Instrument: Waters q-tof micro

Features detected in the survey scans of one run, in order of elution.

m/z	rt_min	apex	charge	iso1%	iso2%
753.546	4.14	3.9e3	-	-	-
676.527	4.14	3.6e3	1	50	-
770.496	4.14	2.1e3	-	-	-
745.490	4.14	2.0e3	1	67	-
760.521	4.14	3.3e3	1	66	-
822.529	4.14	2.6e3	-	-	-
857.588	4.14	2.3e3	-	-	-
795.589	4.14	2.0e3	-	-	-
787.501	4.14	1.6e3	-	-	-
812.523	4.15	8.0e3	1	50	-
623.504	4.15	6.2e3	1	39	-
842.584	4.15	2.0e3	-	-	-
649.518	4.15	7.0e3	1	35	-
793.545	4.15	4.9e3	-	-	-
828.561	4.15	1.9e3	-	-	-
880.588	4.16	1.0e4	-	-	-
930.605	4.16	8.5e3	1	53	24
909.548	4.17	1.0e4	-	-	-
816.554	4.17	8.4e3	1	55	13
583.324	4.17	2.7e3	1	33	-
342.313	4.17	1.4e3	-	-	-
341.305	4.17	3.8e3	-	-	-
842.567	4.17	2.2e3	1	51	-
704.502	4.17	1.7e3	-	-	-
704.637	4.17	5.0e3	-	-	-
707.031	4.17	4.6e3	-	-	-
767.534	4.17	3.7e3	-	-	-
702.539	4.17	2.7e3	-	-	-
707.468	4.17	1.9e3	-	-	-
707.325	4.17	1.7e3	-	-	-
862.627	4.18	7.4e3	-	-	-
707.170	4.18	5.2e3	-	-	-
641.555	4.18	1.4e3	-	-	-
704.355	4.18	2.7e3	-	-	-
371.264	4.18	1.5e3	-	-	-
705.349	4.19	4.7e3	-	-	-
742.554	4.19	3.0e3	-	-	-
704.715	4.19	2.1e3	-	-	-
844.608	4.19	1.6e3	1	55	-
778.558	4.19	1.4e3	-	-	-
705.151	4.19	1.4e3	-	-	-
685.563	4.19	3.2e3	1	53	-
705.495	4.19	2.1e3	-	-	-
688.490	4.19	1.8e3	-	-	-
890.565	4.19	3.1e3	-	-	-
885.608	4.20	1.5e3	-	-	-
703.358	4.20	1.4e3	-	-	-
846.605	4.20	2.5e3	1	55	-
703.237	4.20	1.6e3	-	-	-
805.544	4.20	1.5e3	-	-	-
492.476	4.21	4.9e3	1	38	-
641.546	4.21	1.5e3	-	-	-
690.541	4.21	2.8e3	-	-	-
703.498	4.21	2.3e3	-	-	-
748.530	4.22	7.6e3	-	-	-
741.522	4.22	2.1e3	-	-	-
737.541	4.22	1.7e3	-	-	-
734.210	4.22	7.4e3	-	-	-
733.351	4.22	5.5e3	2	126	-
734.153	4.22	2.3e3	3	79	-
734.709	4.22	1.7e3	-	-	-
838.598	4.22	1.5e3	-	-	-
732.153	4.22	1.5e3	-	-	-
716.559	4.22	7.5e3	-	-	-
737.567	4.22	2.7e3	-	-	-
732.123	4.22	1.8e3	3	212	-
732.197	4.22	1.8e3	-	-	-
733.282	4.22	1.6e3	-	-	-
732.348	4.23	2.2e3	-	-	-
759.497	4.23	1.6e3	-	-	-
752.527	4.23	2.5e3	-	-	-
714.505	4.24	2.2e3	-	-	-
678.544	4.24	8.6e3	1	53	10
759.309	4.25	1.5e3	-	-	-
759.875	4.25	2.8e3	-	-	-
745.565	4.25	2.1e3	-	-	-
759.822	4.25	1.7e3	2	64	-
733.485	4.25	1.6e3	-	-	-
732.379	4.25	1.5e3	-	-	-
759.230	4.25	1.1e4	1	14	-
536.504	4.25	5.8e3	1	43	-
760.390	4.25	4.4e3	-	-	-
757.586	4.25	1.4e3	-	-	-
742.572	4.26	7.6e3	1	40	-
796.524	4.26	5.7e3	-	-	-
759.385	4.26	2.2e3	-	-	-
551.504	4.26	9.2e3	1	34	9
759.635	4.26	3.5e3	-	-	-
890.583	4.26	3.3e3	-	-	-
798.533	4.26	1.6e3	-	-	-
807.616	4.26	1.4e3	-	-	-
630.555	4.26	5.5e3	-	-	-
757.552	4.26	3.7e3	-	-	-
726.569	4.26	2.1e3	-	-	-
907.605	4.26	2.1e3	-	-	-
758.255	4.26	1.9e3	-	-	-
731.612	4.26	1.9e3	-	-	-
759.377	4.26	1.7e3	-	-	-
732.617	4.27	6.6e3	-	-	-
793.581	4.27	5.1e3	-	-	-
339.289	4.27	1.7e3	-	-	-
733.834	4.27	1.4e3	-	-	-
771.516	4.27	7.6e3	1	46	-
717.567	4.27	3.7e3	-	-	-
806.607	4.27	2.5e3	-	-	-
769.589	4.27	1.7e3	-	-	-
745.550	4.27	1.7e3	-	-	-
819.588	4.27	1.5e3	-	-	-
858.600	4.27	2.9e3	1	54	-
313.273	4.27	1.5e3	-	-	-
718.554	4.28	2.9e3	-	-	-
794.587	4.28	2.5e3	-	-	-
775.547	4.28	2.4e3	1	59	-
865.574	4.28	2.2e3	-	-	-
1146.334	4.28	2.1e3	-	-	-
752.542	4.28	2.0e3	-	-	-
631.552	4.28	1.5e3	-	-	-
768.574	4.28	5.6e3	1	27	-
520.508	4.28	1.7e3	-	-	-
661.529	4.29	2.7e3	-	-	-
1133.314	4.29	2.0e3	2	124	-
823.528	4.29	1.7e3	1	34	-
641.548	4.29	1.6e3	1	47	-
886.555	4.29	1.5e3	-	-	-
730.581	4.29	1.0e4	-	-	-
702.534	4.29	2.1e3	-	-	-
856.590	4.29	1.9e3	-	-	-
846.603	4.29	9.6e3	1	51	17
770.512	4.29	7.9e3	-	-	-
714.541	4.29	5.6e3	1	41	-
798.594	4.29	2.6e3	-	-	-
726.553	4.29	1.7e3	-	-	-
848.542	4.30	2.1e3	-	-	-
884.619	4.30	6.9e3	-	-	-
812.547	4.30	4.7e3	-	-	-
731.581	4.30	4.3e3	-	-	-
734.353	4.30	1.9e3	-	-	-
733.705	4.30	1.7e3	-	-	-
882.602	4.30	1.4e3	-	-	-
842.584	4.30	1.4e3	-	-	-
797.525	4.30	2.6e3	-	-	-
794.600	4.30	1.6e3	-	-	-
724.529	4.31	2.6e3	-	-	-
725.542	4.31	2.0e3	-	-	-
837.614	4.31	1.5e3	-	-	-
765.035	4.31	1.4e3	2	113	-
839.565	4.31	8.8e3	-	-	-
640.587	4.31	4.5e3	1	38	-
885.622	4.31	3.1e3	-	-	-
1146.332	4.31	2.6e3	2	98	-
1159.339	4.31	1.9e3	2	108	-
613.558	4.31	1.6e3	-	-	-
848.609	4.31	1.4e3	-	-	-
794.562	4.31	3.5e3	-	-	-
757.544	4.31	1.8e3	-	-	-
732.929	4.31	1.6e3	-	-	-
342.247	4.31	1.6e3	-	-	-
899.604	4.31	1.5e3	1	67	-
732.464	4.32	3.9e3	-	-	-
817.561	4.32	2.4e3	-	-	-
639.569	4.32	1.8e3	-	-	-
758.187	4.32	1.4e3	-	-	-
873.590	4.32	1.4e3	1	73	-
710.513	4.32	9.4e3	1	48	14
759.085	4.32	9.1e3	1	9	-
759.231	4.32	5.6e3	-	-	-
615.537	4.32	5.0e3	1	54	-
598.488	4.32	4.6e3	-	-	-
813.549	4.32	2.6e3	-	-	-
760.390	4.32	2.5e3	-	-	-
737.526	4.32	2.4e3	1	23	-
758.396	4.32	1.8e3	-	-	-
664.492	4.34	6.5e3	1	41	-
745.561	4.34	3.4e3	-	-	-
759.487	4.34	1.9e3	-	-	-
736.523	4.34	4.9e3	-	-	-
788.603	4.34	4.9e3	-	-	-
763.585	4.34	2.2e3	-	-	-
843.567	4.34	1.8e3	-	-	-
744.557	4.35	7.4e3	-	-	-
779.539	4.35	1.6e3	-	-	-
736.583	4.35	8.6e3	1	36	9
785.038	4.35	4.2e3	-	-	-
758.635	4.36	6.4e3	-	-	-
778.537	4.36	3.7e3	-	-	-
651.536	4.36	5.3e3	1	40	-
815.578	4.36	3.9e3	-	-	-
890.587	4.36	1.5e3	-	-	-
790.553	4.37	5.6e3	-	-	-
685.575	4.37	1.5e3	-	-	-
814.560	4.37	8.1e3	-	-	-
339.290	4.37	1.5e3	-	-	-
822.533	4.38	3.1e3	-	-	-
712.488	4.38	3.0e3	-	-	-
791.577	4.38	1.8e3	-	-	-
778.571	4.38	1.4e3	-	-	-
785.503	4.38	1.4e3	1	69	-
724.550	4.38	2.0e3	1	56	-
628.533	4.38	1.7e3	-	-	-
863.574	4.38	1.6e3	-	-	-
